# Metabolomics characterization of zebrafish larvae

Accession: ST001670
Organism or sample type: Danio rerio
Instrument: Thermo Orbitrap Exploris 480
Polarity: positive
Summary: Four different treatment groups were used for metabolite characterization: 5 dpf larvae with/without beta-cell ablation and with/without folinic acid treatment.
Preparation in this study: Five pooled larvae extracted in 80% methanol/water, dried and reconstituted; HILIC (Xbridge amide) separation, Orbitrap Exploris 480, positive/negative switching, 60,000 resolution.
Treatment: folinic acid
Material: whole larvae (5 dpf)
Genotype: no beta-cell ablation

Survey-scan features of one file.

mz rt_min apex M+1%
98.071 3.60 1.7e6 -
85.076 3.63 2.3e6 -
338.342 3.64 2.1e6 22
826.538 3.64 1.9e6 57
542.324 3.65 1.0e6 34
521.343 3.65 7.9e5 -
124.087 3.66 1.4e6 -
98.071 3.66 1.2e6 -
550.387 3.70 2.5e6 31
522.356 3.71 1.2e7 28
520.340 3.71 2.9e6 -
438.298 3.71 1.0e6 22
526.293 3.71 7.7e5 33
85.076 3.74 1.5e6 -
124.087 3.74 1.3e6 -
524.371 3.80 1.4e7 29
510.356 3.80 2.2e6 29
496.340 3.81 4.5e7 27
713.067 3.81 1.8e6 9
711.070 3.81 1.5e6 -
717.061 3.81 8.3e5 7
81.045 3.84 1.7e6 -
494.325 3.84 9.4e5 -
552.403 3.86 7.9e5 34
254.102 3.89 1.3e6 -
480.309 3.89 1.2e6 26
508.340 3.89 9.6e5 29
295.093 3.91 1.3e6 16
852.554 3.95 1.1e7 55
482.324 3.95 1.1e7 25
340.260 3.95 3.0e6 -
810.507 3.95 1.8e6 51
468.309 3.95 9.2e5 25
224.092 3.95 7.6e5 12
139.050 3.96 8.2e5 7
170.118 3.96 7.6e5 -
454.293 3.97 3.4e6 -
222.099 4.00 2.6e7 10
275.142 4.00 1.1e6 -
455.296 4.00 8.1e5 18
